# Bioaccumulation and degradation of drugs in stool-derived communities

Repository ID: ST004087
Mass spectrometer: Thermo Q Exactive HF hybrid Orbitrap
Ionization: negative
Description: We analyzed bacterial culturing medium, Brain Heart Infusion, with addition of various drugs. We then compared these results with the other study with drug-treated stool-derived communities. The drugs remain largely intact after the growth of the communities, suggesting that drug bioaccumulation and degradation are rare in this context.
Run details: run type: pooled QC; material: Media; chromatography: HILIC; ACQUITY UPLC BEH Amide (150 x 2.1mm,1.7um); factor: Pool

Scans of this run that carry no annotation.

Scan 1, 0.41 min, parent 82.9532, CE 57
strong (>30%): 82.9533
medium (5-30%): 66.9583

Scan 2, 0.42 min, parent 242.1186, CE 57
strong (>30%): 198.1496
medium (5-30%): 156.0810 162.0550 170.1545 242.1172
weak (<5%): 142.0655

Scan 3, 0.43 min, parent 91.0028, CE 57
strong (>30%): 51.7788 51.8045 56.2300 56.8202 57.9383 64.5564 66.3652 71.0078 78.6531 82.8615

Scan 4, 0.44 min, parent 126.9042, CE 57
strong (>30%): 79.9565 80.9643 126.9043
weak (<5%): 63.9616

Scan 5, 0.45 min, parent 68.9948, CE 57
strong (>30%): 68.9949
medium (5-30%): 67.1524

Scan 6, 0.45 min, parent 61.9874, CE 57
strong (>30%): 61.9874

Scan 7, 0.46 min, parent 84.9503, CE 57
strong (>30%): 84.9503
medium (5-30%): 68.9553
weak (<5%): 52.9603 80.0696

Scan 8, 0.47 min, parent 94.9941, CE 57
strong (>30%): 94.9943
medium (5-30%): 77.9878 80.8143 85.4783

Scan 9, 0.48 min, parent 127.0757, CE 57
strong (>30%): 79.9564 80.9643
medium (5-30%): 63.9615
weak (<5%): 122.8627

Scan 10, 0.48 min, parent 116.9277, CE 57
strong (>30%): 99.9249 116.9277
medium (5-30%): 73.0283

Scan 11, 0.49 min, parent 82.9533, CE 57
strong (>30%): 82.9532
medium (5-30%): 66.9583

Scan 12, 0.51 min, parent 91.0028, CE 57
strong (>30%): 54.1770 55.1297

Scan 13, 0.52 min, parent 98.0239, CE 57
strong (>30%): 98.0241
medium (5-30%): 57.2612 79.4448

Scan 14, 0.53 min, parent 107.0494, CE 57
strong (>30%): 107.0494
weak (<5%): 78.8896

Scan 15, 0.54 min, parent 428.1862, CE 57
strong (>30%): 227.1404 428.1866
medium (5-30%): 55.0551 69.0091 130.0867 136.1058 183.1517 197.9601 200.0383 325.7722

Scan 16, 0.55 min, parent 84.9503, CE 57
strong (>30%): 84.9503
medium (5-30%): 68.9554
weak (<5%): 52.9604

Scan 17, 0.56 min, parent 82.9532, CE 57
strong (>30%): 82.9532
medium (5-30%): 66.9583

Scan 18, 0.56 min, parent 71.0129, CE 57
strong (>30%): 71.0129
weak (<5%): 56.8243 57.6398

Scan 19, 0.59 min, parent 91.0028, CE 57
strong (>30%): 55.1864 77.8862 78.7702

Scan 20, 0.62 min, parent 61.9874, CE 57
strong (>30%): 61.9874
weak (<5%): 52.0709

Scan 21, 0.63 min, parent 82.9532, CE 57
strong (>30%): 82.9533
medium (5-30%): 66.9583

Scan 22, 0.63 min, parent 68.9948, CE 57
strong (>30%): 68.9948
weak (<5%): 55.8850 60.5924

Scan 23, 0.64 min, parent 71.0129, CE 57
strong (>30%): 56.6432 71.0127

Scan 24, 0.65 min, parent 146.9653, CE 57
strong (>30%): 61.9874
medium (5-30%): 87.9244 102.9478 123.9454

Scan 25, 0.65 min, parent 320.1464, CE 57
strong (>30%): 61.9874
medium (5-30%): 51.6625 53.7763 61.6254 62.4019 62.7398 151.8659 188.5450 257.1507
weak (<5%): 56.2546

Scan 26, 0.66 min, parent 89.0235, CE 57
strong (>30%): 89.0235

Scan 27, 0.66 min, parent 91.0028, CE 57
strong (>30%): 53.4112 75.6388

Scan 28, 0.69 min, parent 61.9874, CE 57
strong (>30%): 61.9874

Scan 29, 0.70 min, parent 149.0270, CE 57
strong (>30%): 50.0050 65.0546 74.5584 149.0265

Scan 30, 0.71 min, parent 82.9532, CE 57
strong (>30%): 82.9532
medium (5-30%): 66.9583

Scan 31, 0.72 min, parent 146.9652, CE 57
strong (>30%): 61.9874
medium (5-30%): 87.9243 102.9479

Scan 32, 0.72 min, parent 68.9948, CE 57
strong (>30%): 68.9948
weak (<5%): 62.6596

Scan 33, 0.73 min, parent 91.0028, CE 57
strong (>30%): 52.0301 67.0470 67.0783 67.9213 67.9430 70.9529 76.0906 78.0345 87.9358 88.8879

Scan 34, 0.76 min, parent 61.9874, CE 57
strong (>30%): 61.9874

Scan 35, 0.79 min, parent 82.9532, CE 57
strong (>30%): 82.9532
medium (5-30%): 66.9583

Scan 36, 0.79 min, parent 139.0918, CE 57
strong (>30%): 139.0919
medium (5-30%): 104.9421 105.9396 111.0086

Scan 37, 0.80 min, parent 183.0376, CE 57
strong (>30%): 139.0918

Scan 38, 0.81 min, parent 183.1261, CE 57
strong (>30%): 139.0918

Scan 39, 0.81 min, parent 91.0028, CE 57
strong (>30%): 55.0134 75.6508

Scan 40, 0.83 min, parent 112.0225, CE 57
strong (>30%): 112.0228
medium (5-30%): 89.2891
weak (<5%): 52.0950

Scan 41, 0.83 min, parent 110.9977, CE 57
strong (>30%): 68.0267 71.9921 81.9531

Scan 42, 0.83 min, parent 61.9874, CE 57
strong (>30%): 61.9874

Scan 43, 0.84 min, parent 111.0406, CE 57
strong (>30%): 62.3083 62.6729 62.8064 82.6161

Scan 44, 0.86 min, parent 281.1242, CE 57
strong (>30%): 68.7144 74.3619

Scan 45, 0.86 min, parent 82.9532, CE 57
strong (>30%): 82.9532
medium (5-30%): 66.9582

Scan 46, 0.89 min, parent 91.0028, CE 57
strong (>30%): 53.5152 62.0168 80.9744

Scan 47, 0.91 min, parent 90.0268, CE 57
strong (>30%): 90.0268
medium (5-30%): 50.0613 53.0443 53.9694 56.0559 61.8956 61.9938 76.9694 84.9437 86.9045

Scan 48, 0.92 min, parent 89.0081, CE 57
strong (>30%): 71.0128 76.5541 87.0078

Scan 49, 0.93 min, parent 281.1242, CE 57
strong (>30%): 61.9874
medium (5-30%): 59.0373 96.5918 113.5532 149.3810 166.1988

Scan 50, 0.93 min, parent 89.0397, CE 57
strong (>30%): 66.9963 71.0129 87.0077

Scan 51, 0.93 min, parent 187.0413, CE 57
strong (>30%): 115.0200 187.0414

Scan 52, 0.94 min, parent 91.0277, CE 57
strong (>30%): 91.0277
medium (5-30%): 59.2385 60.5231 68.0377

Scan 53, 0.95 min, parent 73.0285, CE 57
strong (>30%): 73.0286
weak (<5%): 54.8826 60.8568

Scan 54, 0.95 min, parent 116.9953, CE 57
strong (>30%): 73.0286
medium (5-30%): 99.0080

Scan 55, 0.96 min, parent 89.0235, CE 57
strong (>30%): 89.0235

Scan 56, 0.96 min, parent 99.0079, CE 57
strong (>30%): 99.0078
medium (5-30%): 55.0178

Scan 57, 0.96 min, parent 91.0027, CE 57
strong (>30%): 51.5921 74.3521 81.4537 82.0108

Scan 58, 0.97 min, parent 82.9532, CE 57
strong (>30%): 82.9532
medium (5-30%): 66.9583

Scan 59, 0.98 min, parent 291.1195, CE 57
strong (>30%): 73.0285 79.9562 117.0188 186.9980
medium (5-30%): 60.0870 64.9977 123.9509 177.0337

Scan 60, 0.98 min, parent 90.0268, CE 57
strong (>30%): 90.0268
weak (<5%): 67.5858 74.6151 84.4486

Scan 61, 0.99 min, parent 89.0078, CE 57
strong (>30%): 56.4665 71.0132 73.1412 74.4229

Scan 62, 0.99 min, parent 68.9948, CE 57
strong (>30%): 68.9948
medium (5-30%): 55.1821
weak (<5%): 58.5277

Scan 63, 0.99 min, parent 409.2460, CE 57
strong (>30%): 213.1237 409.2456
medium (5-30%): 104.9420 338.7231

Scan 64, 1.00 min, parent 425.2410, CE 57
strong (>30%): 90.8655 133.8227 169.1330 310.2448 425.2402

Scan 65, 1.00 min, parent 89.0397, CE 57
strong (>30%): 71.0128

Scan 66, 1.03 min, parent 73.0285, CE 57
strong (>30%): 73.0286
weak (<5%): 66.3951

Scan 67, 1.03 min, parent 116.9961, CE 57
strong (>30%): 73.0286
medium (5-30%): 99.0079

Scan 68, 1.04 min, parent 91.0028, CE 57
strong (>30%): 64.6199 66.5986 74.5119 75.8122 76.8911

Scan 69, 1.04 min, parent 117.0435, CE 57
strong (>30%): 73.0286
medium (5-30%): 99.0079

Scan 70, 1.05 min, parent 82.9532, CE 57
strong (>30%): 82.9532
medium (5-30%): 66.9583
weak (<5%): 59.8479

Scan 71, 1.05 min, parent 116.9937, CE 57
strong (>30%): 73.0286
medium (5-30%): 99.0077

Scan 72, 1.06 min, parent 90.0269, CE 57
strong (>30%): 90.0268
medium (5-30%): 65.9124 73.1082 85.6379

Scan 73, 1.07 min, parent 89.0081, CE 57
strong (>30%): 51.1907 61.0975 71.0129 74.1652 84.8697

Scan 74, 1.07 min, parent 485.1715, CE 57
strong (>30%): 56.4431 61.6673 65.0520 96.5565 203.2813 259.0739 325.6485

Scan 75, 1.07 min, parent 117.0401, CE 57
strong (>30%): 73.0286
medium (5-30%): 99.0079

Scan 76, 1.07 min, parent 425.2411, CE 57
strong (>30%): 425.2399
medium (5-30%): 55.4460 58.2760 64.3792 76.6037 100.0952 105.7152 125.3384 227.8441 235.4484

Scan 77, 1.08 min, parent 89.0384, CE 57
strong (>30%): 55.3686 62.5366 65.5145 71.0128 75.8180 87.0080

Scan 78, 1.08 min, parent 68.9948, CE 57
strong (>30%): 68.9948
weak (<5%): 54.4065

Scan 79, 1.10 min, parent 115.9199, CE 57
strong (>30%): 99.9249 115.9198
medium (5-30%): 82.0626

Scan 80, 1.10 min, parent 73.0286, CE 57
strong (>30%): 73.0285
weak (<5%): 60.0846 67.0177 67.7713

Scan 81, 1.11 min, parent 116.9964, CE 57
strong (>30%): 73.0286
medium (5-30%): 99.0078

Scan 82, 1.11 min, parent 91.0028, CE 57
strong (>30%): 56.7054

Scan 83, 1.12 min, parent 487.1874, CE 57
strong (>30%): 103.6360 136.0924 179.4413 259.0765 295.0446 471.6392

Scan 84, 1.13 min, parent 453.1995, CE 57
strong (>30%): 55.8317 74.0970 112.5385 120.3915 148.9093 153.6295 179.4544 180.6069 227.1008 260.5502

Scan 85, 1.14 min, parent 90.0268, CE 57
strong (>30%): 90.0268
medium (5-30%): 53.4002 70.3765 70.7946 83.8728 87.1353

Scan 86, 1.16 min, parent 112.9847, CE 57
strong (>30%): 68.9948

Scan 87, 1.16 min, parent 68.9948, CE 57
strong (>30%): 68.9948

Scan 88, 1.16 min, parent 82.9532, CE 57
strong (>30%): 82.9532
medium (5-30%): 66.9582
weak (<5%): 50.4649 53.2327 57.3976 66.6771 75.5423

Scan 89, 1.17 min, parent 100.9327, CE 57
strong (>30%): 52.6511 77.0787 78.5686 100.9327

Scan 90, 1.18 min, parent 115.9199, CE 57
strong (>30%): 99.9252 115.9200
medium (5-30%): 106.0643

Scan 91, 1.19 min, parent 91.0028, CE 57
strong (>30%): 68.1532

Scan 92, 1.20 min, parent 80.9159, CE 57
strong (>30%): 80.9160
weak (<5%): 51.0270 61.9057

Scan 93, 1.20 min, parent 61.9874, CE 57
strong (>30%): 61.9874

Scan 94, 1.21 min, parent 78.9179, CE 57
strong (>30%): 78.9180
weak (<5%): 63.9439 63.9618

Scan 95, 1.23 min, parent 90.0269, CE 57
strong (>30%): 86.4558 90.0268
medium (5-30%): 69.2736 82.4598 86.5636

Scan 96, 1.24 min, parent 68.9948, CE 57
strong (>30%): 68.9949
medium (5-30%): 51.7030

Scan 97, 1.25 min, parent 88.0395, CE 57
strong (>30%): 88.0395

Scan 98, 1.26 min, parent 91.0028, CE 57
strong (>30%): 59.8529 73.7502 82.8542 86.8606

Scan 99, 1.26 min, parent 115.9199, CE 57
strong (>30%): 99.9249 115.9198
medium (5-30%): 87.1065 94.1159

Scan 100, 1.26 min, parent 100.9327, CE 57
strong (>30%): 75.8230 90.6367 100.9327
